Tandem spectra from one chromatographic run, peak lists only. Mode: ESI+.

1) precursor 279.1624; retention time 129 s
109.0834 -> 3
147.1466 -> 11
149.0495 -> 49
153.1282 -> 6
161.1877 -> 7
167.2015 -> 15
181.2070 -> 2
183.0951 -> 11
187.1427 -> 12
203.2333 -> 1
205.1223 -> 100
218.9217 -> 8
221.1342 -> 4
232.0923 -> 8
233.2696 -> 2
243.2145 -> 1
251.1834 -> 21
261.2152 -> 16
264.1559 -> 12

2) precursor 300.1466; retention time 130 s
81.0185 -> 19
114.0356 -> 4
215.0420 -> 2
240.2606 -> 12
240.9626 -> 8
243.3090 -> 41
244.3002 -> 3
264.3267 -> 10
265.2865 -> 14
271.2928 -> 13
282.2477 -> 51
283.2963 -> 100
283.9410 -> 11

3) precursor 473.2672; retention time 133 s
88.9206 -> 6
127.0102 -> 10
133.0737 -> 3
177.0771 -> 19
185.2216 -> 21
195.2305 -> 30
219.1895 -> 10
261.0176 -> 2
265.3104 -> 50
301.9438 -> 5
323.0883 -> 18
325.1123 -> 6
334.7096 -> 57
343.2954 -> 42
350.1409 -> 24
354.9901 -> 23
357.1647 -> 39
365.0915 -> 14
377.0930 -> 4
386.7785 -> 10
390.9616 -> 26
397.1512 -> 14
414.9303 -> 30
416.2360 -> 17
417.5120 -> 12
437.1003 -> 17
437.8030 -> 16
441.1532 -> 15
455.2606 -> 65
456.5053 -> 100
458.0565 -> 40
460.9479 -> 7

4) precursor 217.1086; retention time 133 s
111.0707 -> 11
112.9074 -> 10
116.0858 -> 6
129.0043 -> 11
155.0652 -> 100
157.0376 -> 8
158.1035 -> 8
173.1893 -> 58
176.0337 -> 3
199.1358 -> 71
200.2039 -> 18

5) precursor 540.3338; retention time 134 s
124.0926 -> 4
133.1069 -> 7
177.2179 -> 4
221.1461 -> 8
230.0232 -> 5
236.7388 -> 8
272.7265 -> 5
306.8048 -> 6
337.9564 -> 3
339.8034 -> 4
353.2665 -> 3
359.3979 -> 5
405.8949 -> 4
424.7654 -> 6
427.2761 -> 5
437.3840 -> 4
457.3227 -> 7
469.9939 -> 5
471.4903 -> 4
475.9302 -> 12
478.5371 -> 5
482.6826 -> 3
487.7357 -> 8
499.4173 -> 6
501.0959 -> 4
504.1338 -> 4
505.3693 -> 3
506.9181 -> 5
508.5097 -> 12
517.3677 -> 8
522.9939 -> 100
523.8392 -> 27
527.1236 -> 16
528.7607 -> 25
530.9022 -> 4
531.7734 -> 44

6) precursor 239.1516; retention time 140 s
89.0860 -> 41
133.0150 -> 100
151.1148 -> 8
177.0559 -> 30
195.0746 -> 8
203.1343 -> 1
221.1212 -> 12

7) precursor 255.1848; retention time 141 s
85.0848 -> 4
109.0847 -> 6
111.1235 -> 4
122.1490 -> 2
139.0895 -> 4
149.1047 -> 16
155.1853 -> 11
157.0885 -> 7
168.2113 -> 22
175.0894 -> 8
195.1888 -> 66
195.9959 -> 20
199.0911 -> 5
200.9802 -> 4
209.2083 -> 5
213.0766 -> 2
219.2282 -> 30
227.1201 -> 17
237.2668 -> 100
238.1622 -> 9

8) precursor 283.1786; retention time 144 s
92.9940 -> 2
101.0584 -> 2
109.1018 -> 2
133.0867 -> 100
164.9211 -> 3
167.2092 -> 2
174.9440 -> 3
177.1131 -> 22
187.7739 -> 2
195.1233 -> 5
216.9287 -> 2
239.1500 -> 5
241.0988 -> 7
251.1599 -> 2
283.1755 -> 13

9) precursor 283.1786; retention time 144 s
89.0902 -> 53
131.0902 -> 2
133.0080 -> 100
151.1306 -> 2
171.1839 -> 2
177.0860 -> 79
179.1409 -> 2
181.1417 -> 1
195.0777 -> 19
206.1301 -> 1
221.0103 -> 11
229.2035 -> 1
237.2449 -> 2
239.1806 -> 14
255.3218 -> 3
265.2017 -> 18
266.2066 -> 3

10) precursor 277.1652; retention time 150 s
79.0140 -> 5
104.9660 -> 6
118.9352 -> 2
145.0924 -> 4
159.0041 -> 28
167.1005 -> 20
171.9823 -> 9
176.8959 -> 6
189.1458 -> 13
195.1855 -> 15
201.2154 -> 25
202.1933 -> 27
203.1817 -> 16
209.2615 -> 7
219.0832 -> 24
221.1667 -> 32
231.2636 -> 37
233.1740 -> 14
234.0467 -> 9
235.2402 -> 15
241.2629 -> 12
245.2164 -> 28
259.1682 -> 100
260.7147 -> 6

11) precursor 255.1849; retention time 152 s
139.1075 -> 2
147.0861 -> 1
154.1452 -> 1
155.1790 -> 12
173.1254 -> 48
185.8904 -> 4
187.0337 -> 100
195.1117 -> 2
199.2570 -> 8
219.1693 -> 1
220.1770 -> 3
237.2057 -> 33
237.8704 -> 1

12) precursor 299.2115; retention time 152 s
109.1197 -> 2
130.1697 -> 3
137.1371 -> 4
155.1452 -> 6
158.1783 -> 1
198.1819 -> 100
199.1901 -> 4
210.2533 -> 9
224.2433 -> 4
225.2222 -> 2
238.2020 -> 4
243.2260 -> 5
253.2317 -> 1
256.2334 -> 7
262.9281 -> 6
267.1813 -> 13
268.3115 -> 10
280.2971 -> 4
282.1990 -> 9

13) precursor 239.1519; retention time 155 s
133.0868 -> 100
151.0978 -> 13
177.1141 -> 11
239.1517 -> 22

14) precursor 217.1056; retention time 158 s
67.0719 -> 2
111.1519 -> 7
119.1337 -> 2
129.1491 -> 4
130.0306 -> 4
149.0961 -> 1
155.1972 -> 59
173.0777 -> 29
175.1838 -> 6
199.1772 -> 100

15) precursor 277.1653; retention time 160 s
84.0965 -> 7
172.1919 -> 7
189.1240 -> 8
192.2192 -> 6
195.1329 -> 42
203.1701 -> 2
204.1734 -> 29
216.0378 -> 12
217.2595 -> 12
219.2242 -> 56
221.1935 -> 25
231.2669 -> 31
245.2715 -> 48
249.3104 -> 14
259.2702 -> 100
260.0237 -> 15

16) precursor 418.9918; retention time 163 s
90.9772 -> 7
104.9929 -> 87
172.9809 -> 22
186.9965 -> 100
254.9841 -> 6
268.9995 -> 6

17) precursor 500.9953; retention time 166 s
90.9777 -> 3
104.9928 -> 32
111.0647 -> 1
119.8918 -> 2
172.9804 -> 14
186.9964 -> 100
197.8719 -> 1
254.9846 -> 20
268.9999 -> 38
338.9059 -> 1
409.9408 -> 2
489.8052 -> 2

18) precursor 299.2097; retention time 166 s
109.0817 -> 1
115.9527 -> 1
136.1719 -> 1
137.0804 -> 1
153.1128 -> 2
155.1864 -> 13
165.1739 -> 2
198.1596 -> 100
213.0092 -> 2
214.1869 -> 2
217.1306 -> 3
225.0626 -> 3
228.1508 -> 3
229.1925 -> 2
237.0568 -> 2
239.2478 -> 5
254.9499 -> 7
256.2547 -> 8
264.2794 -> 1
267.2263 -> 10

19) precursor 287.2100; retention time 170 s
92.9637 -> 8
109.0567 -> 5
139.0270 -> 13
155.0751 -> 17
169.0386 -> 6
177.0849 -> 44
185.1072 -> 4
187.1427 -> 12
199.0825 -> 8
213.0677 -> 27
227.2066 -> 29
255.1603 -> 100
269.2438 -> 33
270.2251 -> 29

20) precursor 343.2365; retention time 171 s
116.0396 -> 6
159.1617 -> 2
199.1506 -> 14
201.1331 -> 100
240.1406 -> 2
268.3240 -> 3
282.2929 -> 63
284.3175 -> 2
325.3922 -> 3
334.6859 -> 2

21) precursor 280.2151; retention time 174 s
109.1140 -> 6
120.0948 -> 37
129.0685 -> 9
138.1821 -> 17
148.0972 -> 19
149.9993 -> 12
177.1837 -> 5
191.0489 -> 16
192.9727 -> 8
205.0688 -> 3
205.9248 -> 36
217.1747 -> 10
222.1711 -> 7
244.2928 -> 31
248.0264 -> 19
252.2911 -> 9
262.2590 -> 100
263.2366 -> 33

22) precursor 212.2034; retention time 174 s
100.0989 -> 9
108.0039 -> 6
122.0532 -> 10
126.1406 -> 93
137.0143 -> 32
141.9035 -> 6
152.1733 -> 64
153.1372 -> 35
155.9766 -> 7
170.2227 -> 30
178.1606 -> 40
179.2072 -> 100

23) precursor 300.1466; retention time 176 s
69.0822 -> 2
90.0730 -> 4
95.1059 -> 3
100.0387 -> 5
127.0912 -> 3
138.0208 -> 4
147.1874 -> 1
156.9908 -> 1
167.0934 -> 2
198.2334 -> 8
199.1603 -> 22
200.2184 -> 23
218.2183 -> 7
228.2458 -> 3
232.1618 -> 4
241.7609 -> 3
255.1763 -> 8
256.1647 -> 23
258.2162 -> 10
268.3239 -> 24
269.1744 -> 8
271.1614 -> 8
282.3539 -> 29
283.2903 -> 100
284.1728 -> 11

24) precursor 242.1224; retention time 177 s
124.0125 -> 9
180.8874 -> 6
200.2001 -> 6
206.2361 -> 5
207.0863 -> 12
211.2035 -> 5
214.1764 -> 35
223.2478 -> 4
224.2511 -> 100
225.2232 -> 66

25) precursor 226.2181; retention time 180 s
86.0808 -> 86
122.0796 -> 44
127.9950 -> 16
138.1805 -> 48
141.1706 -> 44
166.1309 -> 83
167.2040 -> 81
168.2169 -> 42
181.0772 -> 24
191.8903 -> 14
193.2063 -> 100
194.0004 -> 31
208.2442 -> 93
210.0139 -> 9

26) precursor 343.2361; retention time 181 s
116.0712 -> 10
130.0874 -> 2
159.1142 -> 1
197.1292 -> 2
199.1453 -> 16
201.1609 -> 54
282.2444 -> 100
282.2897 -> 2
343.2368 -> 30

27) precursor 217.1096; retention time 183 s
87.1044 -> 6
110.8588 -> 2
129.1354 -> 15
130.0110 -> 3
133.1081 -> 3
155.1337 -> 71
158.1310 -> 10
172.9995 -> 100
175.9565 -> 5
182.1350 -> 3
185.2402 -> 4
189.1639 -> 9
199.1140 -> 58

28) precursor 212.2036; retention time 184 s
58.0515 -> 32
86.0885 -> 98
100.0838 -> 10
105.1187 -> 6
106.0295 -> 11
113.0448 -> 34
122.0425 -> 24
130.1277 -> 66
140.1483 -> 21
142.1476 -> 81
150.0847 -> 26
152.1817 -> 39
153.1437 -> 6
154.1575 -> 5
170.1132 -> 53
195.1216 -> 100

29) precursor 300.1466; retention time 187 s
82.0651 -> 5
92.9571 -> 4
97.0688 -> 7
158.1232 -> 6
170.0480 -> 7
180.1456 -> 9
183.1454 -> 7
186.2109 -> 2
198.1421 -> 10
213.1020 -> 8
240.1786 -> 4
241.1655 -> 5
243.1316 -> 6
244.2524 -> 12
254.1781 -> 46
256.2372 -> 13
257.2680 -> 5
265.2648 -> 8
268.3301 -> 63
272.2067 -> 4
273.3397 -> 21
281.2690 -> 9
283.1839 -> 100

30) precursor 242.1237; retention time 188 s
116.0361 -> 4
122.1294 -> 4
128.1112 -> 17
155.0103 -> 2
156.1853 -> 10
156.9783 -> 8
166.0782 -> 10
167.1046 -> 10
179.1535 -> 2
182.0672 -> 26
197.0787 -> 3
197.9751 -> 29
206.1381 -> 24
207.7776 -> 8
224.2419 -> 100
225.2789 -> 91

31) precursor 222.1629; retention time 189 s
118.9529 -> 1
119.9460 -> 1
145.8607 -> 1
156.1315 -> 1
191.8975 -> 1
204.1388 -> 1
222.1623 -> 100

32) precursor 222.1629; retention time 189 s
149.1268 -> 6
152.1453 -> 24
164.1869 -> 100
166.1639 -> 73
204.1334 -> 29
207.0630 -> 8

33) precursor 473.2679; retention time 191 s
105.1369 -> 1
123.0750 -> 6
127.1658 -> 7
135.0451 -> 2
195.1079 -> 6
251.1662 -> 4
255.0937 -> 5
287.1935 -> 7
293.2091 -> 1
309.1652 -> 7
330.9400 -> 21
341.2268 -> 17
346.9567 -> 6
355.1797 -> 2
356.1913 -> 10
372.4364 -> 7
389.0543 -> 2
391.0298 -> 18
397.3689 -> 8
399.2375 -> 11
406.2600 -> 3
413.2683 -> 22
414.3976 -> 1
415.3118 -> 51
438.2680 -> 3
454.4079 -> 11
455.1464 -> 33
456.3141 -> 100
457.0157 -> 2

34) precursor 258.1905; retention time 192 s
100.0762 -> 2
125.9913 -> 2
156.1392 -> 37
258.1901 -> 100

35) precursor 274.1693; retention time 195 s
60.0169 -> 100
116.0344 -> 7
134.0864 -> 9
171.0925 -> 10
177.0545 -> 37
196.2411 -> 34
206.2016 -> 15
213.8390 -> 14
256.3141 -> 83
256.9839 -> 85

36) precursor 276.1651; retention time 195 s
62.0561 -> 9
143.9178 -> 11
145.0353 -> 2
171.0175 -> 33
172.2003 -> 23
188.1607 -> 12
206.1807 -> 9
218.1147 -> 100
234.2549 -> 11
241.2178 -> 20
244.2062 -> 5
257.2583 -> 8

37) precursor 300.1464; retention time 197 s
102.0945 -> 1
108.1061 -> 6
110.0037 -> 7
154.9887 -> 4
167.9643 -> 3
198.1708 -> 16
212.2253 -> 8
224.1509 -> 13
238.2904 -> 6
240.9553 -> 2
243.2585 -> 2
254.0553 -> 27
255.3047 -> 38
256.0249 -> 6
268.3330 -> 91
269.3057 -> 5
272.1227 -> 4
283.2301 -> 100
291.9093 -> 5

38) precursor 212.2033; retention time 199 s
58.0513 -> 7
69.0938 -> 4
72.1055 -> 48
136.1701 -> 67
153.1752 -> 38
176.1875 -> 10
195.2269 -> 100

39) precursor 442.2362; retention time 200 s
115.0549 -> 5
117.0480 -> 4
133.0605 -> 2
143.0562 -> 3
160.1604 -> 6
165.0070 -> 4
232.2658 -> 4
255.1330 -> 6
260.2683 -> 4
291.9774 -> 2
302.0734 -> 4
303.0370 -> 2
315.3123 -> 10
316.2600 -> 12
316.9930 -> 3
341.9454 -> 9
350.0790 -> 4
355.8081 -> 2
360.9703 -> 7
368.2245 -> 5
370.3821 -> 8
372.2271 -> 6
373.3582 -> 4
379.2224 -> 4
382.1465 -> 12
383.4714 -> 4
384.3406 -> 9
385.1766 -> 6
400.8206 -> 4
406.1316 -> 21
407.3466 -> 6
410.8558 -> 5
423.4090 -> 9
424.3258 -> 40
425.4339 -> 100
432.0883 -> 7

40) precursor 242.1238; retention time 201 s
136.0459 -> 2
139.9430 -> 2
151.8779 -> 2
152.8879 -> 2
155.8111 -> 2
190.8336 -> 2
202.8496 -> 2
242.1217 -> 100

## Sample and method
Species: Homo sapiens
MS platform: LTQ Orbitrap Velos
Run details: treatment: viral protein orf7a plasmid; time: 48 h; material: cells; strain: HEK293T
Dataset: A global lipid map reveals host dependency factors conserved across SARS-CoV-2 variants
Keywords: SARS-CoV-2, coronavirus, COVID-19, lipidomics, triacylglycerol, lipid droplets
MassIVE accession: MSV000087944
